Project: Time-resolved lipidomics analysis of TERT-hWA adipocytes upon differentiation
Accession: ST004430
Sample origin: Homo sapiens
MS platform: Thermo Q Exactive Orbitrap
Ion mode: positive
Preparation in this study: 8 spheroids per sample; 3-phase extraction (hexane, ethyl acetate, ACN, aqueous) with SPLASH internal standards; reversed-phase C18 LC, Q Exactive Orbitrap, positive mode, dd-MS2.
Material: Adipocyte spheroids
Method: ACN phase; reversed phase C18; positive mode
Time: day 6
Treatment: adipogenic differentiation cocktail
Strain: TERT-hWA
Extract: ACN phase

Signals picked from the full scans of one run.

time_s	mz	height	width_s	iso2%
1956	991.802	6.0e4	11	-
1956	842.319	5.9e4	13	-
1956	589.854	5.4e4	16	-
1959	257.137	1.4e5	174	-
1959	1111.291	1.3e5	8	-
1959	358.251	1.3e5	11	-
1959	270.978	1.2e5	11	-
1959	284.331	1.2e5	19	-
1959	413.885	1.2e5	19	-
1959	1050.791	1.0e5	11	-
1959	740.337	5.4e4	13	-
1962	922.801	1.5e5	13	-
1962	739.836	1.4e5	11	-
1962	807.823	1.4e5	13	-
1962	912.782	1.4e5	16	-
1962	276.192	1.3e5	11	-
1962	948.808	1.3e5	13	-
1962	705.842	1.3e5	13	-
1962	875.810	1.3e5	13	-
1962	982.803	1.3e5	11	-
1962	943.797	1.3e5	13	-
1962	264.929	1.1e5	11	-
1962	977.791	1.1e5	11	-
1962	1016.796	1.1e5	13	-
1962	359.205	9.8e4	16	-
1962	1113.766	9.3e4	8	-
1962	346.010	9.3e4	11	-
1962	1045.778	8.3e4	11	-
1962	604.867	8.0e4	11	-
1962	399.178	6.6e4	24	-
1962	1116.744	6.3e4	13	-
1962	808.325	5.6e4	11	-
1962	774.332	4.9e4	16	-
1962	287.090	4.8e4	13	-
1964	980.769	1.1e5	16	-
1964	252.145	8.7e4	11	-
1964	1048.757	8.4e4	16	-
1964	1058.777	8.3e4	11	-
1964	883.797	6.5e4	8	-
1964	815.810	6.4e4	11	-
1964	985.779	5.4e4	8	-
1967	252.160	3.9e4	33	-
1970	314.098	4.5e4	16	-
1970	782.809	3.7e4	11	-
1972	442.871	9.3e4	19	-
1972	306.895	8.9e4	24	-
1972	510.858	7.6e4	16	-
1972	374.883	7.1e4	22	-
1972	578.846	6.0e4	14	-
1972	646.833	5.5e4	14	-
1972	444.866	3.8e4	16	-
1972	308.891	3.7e4	19	-
1972	285.049	3.0e4	27	-
1972	512.854	2.9e4	16	-
1972	376.878	2.8e4	19	-
1972	580.841	2.3e4	14	-
1972	613.885	1.6e4	14	-
1975	266.102	2.6e4	30	-
1975	274.943	1.5e4	33	-
1975	273.946	1.4e4	33	-
1978	630.806	3.1e4	25	-
1978	850.753	2.6e4	16	-
1978	584.803	2.6e4	19	-
1978	698.794	2.5e4	19	-
1978	686.827	2.4e4	22	-
1978	766.780	2.4e4	19	-
1978	696.848	2.3e4	22	-
1978	303.898	2.1e4	22	-
1978	576.846	2.0e4	27	-
1978	918.739	1.9e4	11	-
1978	652.790	1.9e4	16	-
1978	754.814	1.9e4	19	-
1978	409.922	1.8e4	24	-
1978	764.835	1.7e4	19	-
1978	437.875	1.6e4	22	-
1978	371.886	1.5e4	25	-
1978	958.776	1.4e4	11	-
1978	398.892	1.4e4	33	-
1978	507.862	1.4e4	14	-
1978	466.880	1.4e4	19	-
1978	575.849	1.4e4	14	-
1978	370.878	1.3e4	11	-
1978	311.222	9.9e3	46	-
1980	578.804	6.6e4	22	-
1980	646.792	4.4e4	24	-
1980	494.831	4.3e4	24	-
1980	714.779	3.8e4	22	-
1980	550.852	3.6e4	27	-
1980	618.840	3.2e4	22	-
1980	562.819	3.1e4	27	-
1980	380.840	3.0e4	41	-
1980	628.861	2.6e4	27	-
1980	516.815	2.5e4	27	-
1980	782.766	2.5e4	19	-
1980	428.840	1.6e4	33	-
1980	526.790	1.5e4	16	-
1980	302.892	1.5e4	60	-
1980	496.828	1.4e4	16	-
1980	341.934	1.3e4	27	-
1980	534.867	1.2e4	11	-
1980	314.847	1.2e4	30	-
1980	450.824	1.2e4	11	-
1980	453.862	9.9e3	22	-
1983	510.816	7.9e4	27	-
1983	414.878	4.7e4	35	-
1983	482.865	4.1e4	33	-
1983	448.827	2.8e4	30	-
1983	312.852	2.3e4	52	-
1983	770.793	1.6e4	22	-
1983	720.737	1.5e4	14	-
1983	636.764	1.4e4	30	-
1983	692.782	1.3e4	30	-
1983	650.791	1.2e4	16	-
1983	704.752	9.4e3	11	-
1983	594.778	9.0e3	14	-
1986	652.749	2.1e4	19	-
1986	568.776	1.7e4	22	-
1986	458.802	1.5e4	27	-
1989	278.902	5.9e4	63	18
1989	346.890	5.6e4	46	17
1989	420.834	3.0e4	30	-
1989	390.814	1.7e4	44	-
1989	776.751	1.1e4	22	-
1989	330.904	1.1e4	25	-
1991	472.795	1.6e4	52	-
1991	698.736	1.2e4	14	-
1991	377.841	1.2e4	85	-
1991	428.797	1.2e4	71	-
1991	454.784	1.2e4	22	-
1991	404.849	1.1e4	22	-
1991	262.916	1.0e4	30	-
1991	612.824	1.0e4	52	-
1994	352.846	4.5e4	47	-
1994	386.796	1.5e4	68	-
1994	470.892	1.5e4	63	-
1994	476.848	1.4e4	60	-
1994	544.835	1.4e4	57	-
1994	285.891	1.2e4	38	-
1994	351.855	1.2e4	79	-
1994	522.772	1.1e4	35	-
1994	538.879	1.1e4	41	-
1994	714.720	1.1e4	22	-
1994	404.808	1.0e4	38	-
1994	574.732	9.9e3	16	-
1994	398.813	9.7e3	30	-
1994	472.837	9.4e3	22	-
1997	688.683	9.0e3	25	-
1997	342.229	8.9e3	25	-
1997	278.161	7.9e3	27	-
2000	330.864	3.2e4	60	-
2000	270.972	2.6e4	77	-
2000	355.289	1.0e4	55	-
2002	258.930	1.3e4	60	-
2002	408.860	9.8e3	33	-
2005	402.903	1.8e4	107	-
2005	646.730	1.2e4	82	-
2005	476.308	9.7e3	74	-
2005	251.941	9.2e3	36	-
2005	324.203	7.6e3	19	-
2008	497.833	9.0e3	25	-
2010	726.632	1.5e4	63	-
2010	278.197	8.8e3	44	-
2013	622.739	1.4e4	79	-
2013	624.733	1.0e4	49	-
2013	482.805	9.9e3	38	-
2013	338.218	9.3e3	41	-
2016	518.752	1.9e4	77	-
2016	638.703	1.1e4	63	-
2016	334.259	8.9e3	36	-
2019	439.830	1.5e4	90	-
2019	498.783	1.5e4	85	-
2019	566.771	1.4e4	85	-
2019	334.916	1.3e4	71	-
2019	356.849	1.1e4	41	-
2019	260.002	1.1e4	49	-
2021	660.685	1.3e4	60	-
2021	358.223	1.1e4	77	-
2021	556.708	1.1e4	77	-
2021	265.181	1.0e4	82	-
2021	374.219	9.8e3	49	-
2021	386.255	8.8e3	52	-
2021	260.223	8.1e3	25	-
2024	364.862	9.0e3	25	-
2027	292.943	1.4e4	90	-
2027	342.963	1.2e4	82	-
2027	704.649	1.2e4	63	-
2027	652.688	9.1e3	41	-
2030	338.925	1.7e4	82	-
2030	416.908	1.4e4	66	-
2030	338.254	1.0e4	98	-
2030	346.033	8.2e3	49	-
2032	315.909	1.2e4	77	-
2032	376.821	1.2e4	52	-
2032	298.202	1.1e4	101	-
2032	455.803	1.1e4	44	-
2032	316.003	8.5e3	27	-
2032	414.776	8.3e3	19	-
2035	360.906	1.2e4	77	-
2035	636.705	9.0e3	49	-
2038	634.758	1.2e4	71	-
2038	296.875	1.1e4	46	-
2038	428.778	1.1e4	24	-
2038	464.286	1.0e4	27	-
2038	310.238	8.4e3	38	-
2038	688.682	8.2e3	22	-
2038	316.929	7.9e3	36	-
2041	380.265	8.0e3	57	-
2043	282.171	1.2e4	101	-
2043	256.264	1.1e4	82	-
2043	526.766	1.0e4	33	-
2043	354.937	9.6e3	55	-
2043	376.270	9.1e3	49	-
2043	262.202	8.8e3	57	-
2043	348.826	8.3e3	19	-
2046	368.265	1.1e4	63	-
2046	433.820	1.1e4	77	-
2046	538.165	1.0e4	79	-
2046	504.746	1.0e4	88	-
2046	370.819	9.4e3	55	-
2049	446.766	1.2e4	55	-
2049	347.966	1.1e4	52	-
2049	600.672	1.1e4	79	-
2049	329.325	1.0e4	79	-
2049	341.862	1.0e4	77	-
2049	369.312	9.4e3	27	-
2049	364.270	8.9e3	16	-
2051	329.889	1.0e4	66	-
2054	279.033	1.4e4	90	-
2054	274.238	1.0e4	104	-
2054	328.151	9.6e3	25	-
2054	311.147	9.5e3	17	-
2057	385.813	9.6e3	52	-
2057	372.239	8.4e3	17	-
2060	265.144	1.1e4	52	-
2063	374.218	9.4e3	19	-
2063	409.849	9.0e3	44	-
2065	304.300	1.0e4	30	-
2065	306.264	1.0e4	22	-
2065	428.778	1.0e4	24	-
2065	302.922	9.0e3	33	-
2071	337.315	1.0e4	14	-
2071	256.088	9.3e3	11	-
2071	384.208	8.6e3	16	-
2073	313.236	1.1e4	25	-
2073	638.816	9.2e3	22	-
2076	454.329	1.3e4	66	-
2079	431.858	1.1e4	33	-
2079	636.704	8.9e3	30	-
2082	446.766	9.4e3	14	-
2084	374.882	8.4e3	14	-
